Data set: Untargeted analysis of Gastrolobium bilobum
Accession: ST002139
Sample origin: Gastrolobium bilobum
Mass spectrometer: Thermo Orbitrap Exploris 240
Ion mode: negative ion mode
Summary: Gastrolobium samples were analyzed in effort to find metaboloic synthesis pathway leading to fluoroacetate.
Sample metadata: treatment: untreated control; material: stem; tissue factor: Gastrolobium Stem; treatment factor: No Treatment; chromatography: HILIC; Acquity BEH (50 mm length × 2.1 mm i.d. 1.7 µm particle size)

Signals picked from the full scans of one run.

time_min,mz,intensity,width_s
1.63,195.9058,5.0e4,2
1.64,172.8303,3.4e5,6
1.64,174.8286,1.5e5,6
1.64,127.0262,1.4e5,1
1.64,190.0217,1.0e5,1
1.64,326.8300,7.2e4,8
1.64,159.8786,6.7e4,1
1.64,175.0612,5.5e4,1
1.64,169.8340,5.0e5,1
1.64,167.8368,4.6e5,1
1.64,171.8314,3.2e5,1
1.64,100.9336,2.8e5,6
1.64,128.8781,1.1e5,1
1.64,143.8653,1.1e5,1
1.64,321.9034,9.3e4,1
1.64,236.8305,9.2e4,1
1.64,102.9568,9.0e4,2
1.64,173.8288,7.4e4,1
1.64,495.1147,4.2e5,1
1.64,172.8678,4.1e5,8
1.64,185.8657,3.4e5,3
1.64,141.8681,1.9e5,6
1.64,126.8810,1.6e5,1
1.64,357.8801,1.2e5,1
1.64,275.8796,9.5e4,1
1.64,192.8406,7.7e4,5
1.64,317.8302,4.1e5,1
1.64,215.8767,1.7e5,1
1.64,238.8583,1.6e5,1
1.64,359.8769,1.3e5,1
1.64,295.8743,1.2e5,1
1.65,265.8863,2.4e5,1
1.65,75.0087,1.7e5,12
1.65,298.8696,1.6e5,1
1.65,319.8267,1.4e5,1
1.65,116.9286,2.4e5,7
1.65,215.1401,2.2e5,1
1.65,217.8656,4.8e5,1
1.65,469.7124,3.5e5,1
1.65,438.6640,3.1e5,1
1.65,177.8452,1.7e5,1
1.65,183.8346,5.3e5,1
1.65,125.8733,4.0e5,2
1.65,211.8310,3.9e5,1
1.65,315.0721,1.6e5,1
1.65,221.9029,5.6e5,1
1.66,72.9431,2.1e5,1
1.66,94.9250,4.4e5,1
1.66,70.9461,3.5e5,1
1.66,157.8629,3.3e5,1
1.67,134.8946,4.9e5,2
1.67,173.8426,4.5e5,1
1.67,220.8537,4.4e5,2
1.67,154.8688,4.2e5,1
1.67,287.8111,4.0e5,1
1.67,96.9696,3.5e5,1
1.67,163.8974,2.8e5,2
1.67,175.8398,5.2e5,1
1.67,223.8396,3.6e5,1
1.67,199.8205,4.6e5,2
1.68,218.9653,3.9e5,3
1.68,136.8630,5.6e5,1
1.68,118.9308,2.9e5,1
1.69,90.9844,4.5e4,2
1.69,548.7665,3.3e5,2
1.70,717.6888,6.0e4,1
1.70,467.1670,5.9e4,1
1.70,885.6117,5.9e4,1
1.70,266.9501,5.5e4,2
1.70,843.6306,5.5e4,1
1.70,844.6296,4.8e4,1
1.70,632.7276,1.5e5,2
1.70,800.6499,6.4e4,1
1.70,550.7648,1.7e5,2
1.70,718.6879,6.1e4,1
1.70,759.6684,5.9e4,2
1.70,634.7263,8.3e4,2
1.70,758.6702,5.4e4,1
1.70,842.6315,5.3e4,1
1.71,716.6891,7.2e4,2
1.71,549.7700,4.9e4,1
1.71,68.9957,5.6e4,1
1.71,142.8966,8.2e4,1
1.71,563.1019,5.9e4,1
1.72,98.9068,1.9e5,1
1.72,223.7983,8.9e4,1
1.72,221.8007,7.2e4,1
1.72,238.9654,5.9e4,1
1.72,532.7928,5.7e4,1
1.72,225.7961,5.2e4,1
1.72,538.7381,4.9e4,1
1.72,456.7743,4.6e4,1
1.72,155.8742,2.9e5,7
1.72,157.8720,2.0e5,6
1.72,364.8697,1.7e5,2
1.72,182.9984,7.4e4,1
1.72,540.7355,4.9e4,1
1.72,79.0176,4.7e4,6
1.72,159.8692,4.6e4,2
1.72,286.8535,1.1e5,1
1.72,448.8310,1.0e5,1
1.72,370.8149,8.8e4,1
1.72,372.8125,6.3e4,1
1.72,462.1647,1.4e5,1
1.72,442.8129,1.0e5,1
1.72,182.9779,7.3e4,2
1.73,196.9470,1.6e5,4
1.73,358.8513,1.3e5,4
1.73,446.1907,7.5e4,1
1.73,354.8409,6.1e4,1
1.73,68.9958,1.7e5,1
1.73,165.0225,8.7e4,2
1.73,182.9990,7.5e4,2
1.73,270.8796,6.2e4,1
1.74,204.0302,2.4e5,1
1.74,144.9234,2.4e5,2
1.74,170.8708,1.5e5,3
1.74,249.0953,1.2e5,1
1.74,465.1038,6.6e4,1
1.74,269.0546,3.0e5,1
1.74,180.8996,2.0e5,7
1.74,279.0834,7.0e4,2
1.74,348.8225,5.7e4,3
1.74,233.0779,2.4e5,1
1.74,162.8391,1.6e5,1
1.74,243.0623,1.6e5,1
1.74,160.8421,1.5e5,2
1.74,239.0665,1.1e5,1
1.74,271.0516,1.0e5,1
1.74,172.8679,9.4e4,4
1.74,296.0736,8.1e4,1
1.74,347.0707,7.6e4,1
1.74,322.0312,7.1e4,1
1.74,300.0491,6.5e4,1
1.74,164.8362,6.1e4,2
1.74,80.0016,5.4e4,5
1.74,146.0347,5.1e4,4
1.74,208.9859,4.5e4,2
1.75,187.0378,3.9e5,1
1.75,411.1067,1.1e5,1
1.75,338.8672,6.0e4,3
1.75,284.0751,5.6e4,1
1.75,213.8798,5.3e4,2
1.75,159.0299,4.8e4,1
1.75,68.9957,2.0e5,1
1.75,421.1353,1.5e5,1
1.75,189.0350,1.4e5,1
1.75,265.0542,8.0e4,1
1.75,332.8486,5.4e4,5
1.75,197.0667,3.3e5,1
1.75,151.0612,1.8e5,1
1.75,192.8406,7.0e4,12
1.75,182.8967,8.1e4,3
1.75,432.8572,6.4e4,3
1.75,254.9057,5.9e4,5
1.76,416.8099,5.3e4,4
1.76,68.0016,1.3e5,1
1.76,426.8386,1.2e5,5
1.76,192.9288,7.8e4,5
1.76,348.8959,1.5e5,5
1.76,494.8264,7.3e4,2
1.77,280.9084,2.1e5,5
1.77,226.8012,1.5e5,11
1.77,274.8900,9.1e4,5
1.77,416.8834,7.8e4,3
1.77,377.0645,9.7e4,1
1.77,236.7592,4.6e4,2
1.77,404.0834,4.5e4,1
1.77,146.9386,3.0e5,4
1.77,144.9234,2.4e5,6
1.77,342.8773,2.0e5,5
1.77,104.9538,7.5e4,3
1.77,264.9344,2.7e5,6
1.77,100.9336,2.4e5,7
1.77,224.8035,1.9e5,11
1.77,102.9568,1.6e5,10
1.77,232.7638,1.2e5,2
1.77,400.8360,5.0e4,6
1.77,484.8705,4.8e4,3
1.78,235.9261,3.1e5,14
1.78,68.9957,2.1e5,2
1.78,177.9032,4.8e4,7
1.78,176.8174,4.5e4,1
1.78,282.0843,2.7e5,1
1.79,161.0456,3.0e5,1
1.79,187.9418,2.4e5,5
1.79,350.0719,8.2e4,1
1.79,210.9835,6.9e4,11
1.79,233.9363,6.8e4,4
1.79,329.0878,5.9e4,1
1.79,294.9823,5.8e4,5
1.79,208.9346,3.2e5,4
1.79,146.9660,2.3e5,3
1.79,138.8602,1.9e5,12
1.79,194.9058,1.8e5,7
1.79,356.0988,1.3e5,1
1.79,245.9842,1.0e5,7
1.79,227.0551,7.0e4,2
1.79,223.9086,6.8e4,9
1.79,145.0507,5.2e4,6
1.79,328.9978,4.6e4,3
1.79,187.0976,3.6e5,1
1.79,145.0870,1.3e5,1
1.79,235.9536,9.0e4,3
1.79,160.0616,6.7e4,1
1.79,265.0540,6.1e4,1
1.79,88.0040,5.5e4,3
1.79,386.8413,5.5e4,5
1.79,191.9320,5.1e4,3
1.79,197.9631,1.8e5,3
1.79,410.8648,1.8e5,8
1.79,196.9943,9.6e4,3
1.79,343.1038,7.4e4,1
1.79,242.9998,6.5e4,5
1.79,253.0693,4.8e4,1
1.80,187.0378,2.3e5,1
1.80,197.0666,2.1e5,1
1.80,151.0612,1.8e5,1
1.80,189.0349,9.4e4,1
1.80,391.1247,8.5e4,1
1.80,250.9817,6.3e4,4
1.80,389.1111,5.2e4,1
1.80,286.9508,1.2e5,6
1.80,335.8911,9.4e4,5
1.80,248.8871,6.0e4,10
1.80,116.9285,2.2e5,9
1.80,286.9119,5.6e4,1
1.80,154.9474,6.3e4,7
1.80,444.9728,4.8e4,4
1.80,322.8931,4.7e4,4
1.81,443.1196,2.7e5,1
1.81,173.9575,6.6e4,7
1.81,266.0881,4.7e5,1
1.81,283.0783,4.1e5,1
1.81,128.9596,3.5e5,3
1.81,334.0757,2.8e5,1
1.81,220.0826,1.8e5,1
1.81,523.1224,1.2e5,2
1.81,68.9957,3.4e5,2
1.81,210.9315,1.2e5,5
1.81,219.9629,7.7e4,2
1.81,146.0346,6.3e4,6
1.81,384.0724,5.5e4,1
1.81,80.0016,5.4e4,2
1.81,212.9650,4.5e4,2
1.81,232.1191,1.3e5,2
1.81,166.9937,6.9e4,8
1.81,280.9830,4.5e4,3
1.82,232.9321,3.0e5,4
1.82,435.0909,2.9e5,1
1.82,513.0336,6.1e4,2
1.82,227.0556,1.4e5,3
1.82,503.0783,9.0e4,1
1.82,550.1418,7.8e4,1
1.82,251.0205,5.5e4,3
1.82,330.1198,5.4e4,1
1.82,525.1208,5.2e4,1
1.82,172.9579,4.9e5,9
1.82,96.9696,7.6e4,2
1.82,230.9984,7.3e4,6
1.82,533.1511,2.0e5,2
1.82,229.9372,1.2e5,5
1.82,184.9843,5.9e4,3
1.82,273.8912,5.6e4,7
1.82,117.0194,5.1e4,2
1.83,163.0612,6.7e4,2
1.83,497.0701,5.6e4,1
1.83,239.9031,4.8e4,4
1.83,140.9861,4.6e4,2
1.83,220.9598,8.1e4,8
1.83,581.0209,5.4e4,1
1.83,176.9495,5.4e4,3
1.83,336.8590,4.8e4,7
1.83,481.0965,4.0e5,1
1.83,182.9780,9.4e4,10
1.83,129.0194,5.2e4,2
1.83,305.0127,4.9e4,3
1.83,142.9818,2.1e5,5
1.83,210.9692,1.1e5,3
1.83,226.9964,9.6e4,2
1.83,549.0842,7.2e4,1
1.84,345.0829,3.4e5,1
1.84,68.9957,3.3e5,2
1.84,155.0098,2.9e5,1
1.84,299.0774,1.3e5,1
1.84,200.9529,6.9e4,6
1.84,111.0200,6.9e4,1
1.84,174.0772,6.6e4,1
1.84,79.0176,4.9e4,1
1.84,313.1142,3.8e5,1
1.84,303.0853,1.6e5,1
1.84,335.0542,1.2e5,2
1.84,330.1043,9.6e4,1
1.84,355.1037,4.6e5,1
1.84,75.0087,2.9e5,22
1.84,299.0886,1.2e5,1
1.84,381.1015,1.1e5,1
1.84,59.0137,5.5e4,1
1.84,286.9119,4.8e4,2
1.84,305.0824,4.4e4,1
1.84,174.9547,9.6e4,7
1.85,218.9634,5.4e5,8
1.85,341.1091,2.2e5,1
1.85,126.9050,1.5e5,8
1.85,331.0801,1.1e5,1
1.85,423.0911,8.9e4,1
1.85,57.9757,7.8e4,6
1.85,232.9246,7.1e4,7
1.85,374.9068,5.0e4,1
1.85,247.9600,4.9e4,1
1.85,59.0138,8.9e4,1
1.85,295.1036,7.2e4,1
1.85,329.0880,3.8e5,1
1.85,375.0933,2.4e5,1
1.85,129.9758,2.0e5,9
1.85,325.0930,2.0e5,1
1.85,397.0754,1.0e5,1
1.85,409.0963,9.0e4,1
1.85,178.8152,6.6e4,3
1.85,540.8211,5.0e4,4
1.85,365.0647,7.8e4,1
1.85,341.0254,7.5e4,1
1.85,358.0993,6.9e4,1
1.86,273.0382,1.3e5,1
1.86,165.0558,1.1e5,1
1.86,147.0452,1.1e5,1
1.86,232.9441,5.2e4,4
1.86,168.9810,4.6e4,6
1.86,114.9899,7.4e4,5
1.86,400.0499,1.3e5,1
1.86,451.0470,1.2e5,1
1.86,232.7638,1.2e5,3
1.86,495.1353,1.1e5,1
1.86,230.7663,8.9e4,3
1.86,472.8340,8.5e4,4
1.86,104.9538,6.9e4,3
1.86,519.0342,6.4e4,1
1.86,164.9286,5.8e4,2
1.86,383.0597,4.1e5,1
1.86,255.0722,1.0e5,3
1.86,367.9065,8.4e4,3
1.87,258.9159,3.9e5,8
1.87,125.8999,6.9e4,7
1.87,404.8462,5.3e4,2
1.87,238.9317,8.0e4,4
1.87,478.8520,7.7e4,3
1.87,278.9303,6.5e4,2
1.87,102.9488,6.0e4,10
1.87,159.8693,5.2e4,2
1.87,144.9774,2.9e5,9
1.87,100.9045,8.0e4,3
1.87,227.0594,7.6e4,3
1.87,328.9042,5.8e4,6
1.87,234.7614,1.0e5,3
1.87,384.8621,8.0e4,5
1.87,374.9067,5.3e4,2
1.88,462.8784,1.9e5,3
1.88,452.9229,1.8e5,2
1.88,306.9192,8.6e4,3
1.88,316.8747,8.3e4,3
1.88,324.9080,5.2e4,4
1.88,468.8967,1.0e5,3
1.88,190.9229,4.6e4,2
1.88,145.0396,4.6e4,1
1.88,343.0459,4.4e5,3
1.88,98.9719,2.2e5,9
1.88,400.9094,1.4e5,4
1.88,322.9141,5.4e4,1
1.88,546.8396,5.3e4,3
1.88,223.7983,5.1e4,2
1.88,543.0330,4.4e4,2
1.88,384.9354,3.4e5,2
1.88,385.1140,1.6e5,1
1.88,530.8659,9.4e4,2
1.88,242.9434,7.4e4,2
1.89,326.9034,5.5e5,6
1.89,157.0619,3.3e5,1
1.89,332.9220,2.3e5,4
1.89,254.9604,1.4e5,1
1.89,256.9583,1.0e5,1
1.89,109.0407,7.1e4,1
1.89,230.9698,6.0e4,3
1.89,176.8174,5.4e4,2
1.89,212.9649,5.2e4,1
1.89,392.8954,4.7e4,2
1.89,271.0548,4.5e4,1
1.89,520.9103,8.4e4,2
1.89,536.8842,5.5e4,2
1.89,269.0878,3.1e5,1
1.89,143.0350,3.0e5,2
1.89,346.9786,6.9e4,3
1.89,344.0494,6.8e4,3
1.89,164.9570,6.5e4,3
1.89,71.0138,3.1e5,2
1.89,101.0244,2.4e5,1
1.89,168.9893,1.9e5,6
1.89,98.9068,1.8e5,5
1.89,87.0087,1.7e5,6
1.89,126.9050,1.6e5,8
1.89,149.0456,1.4e5,1
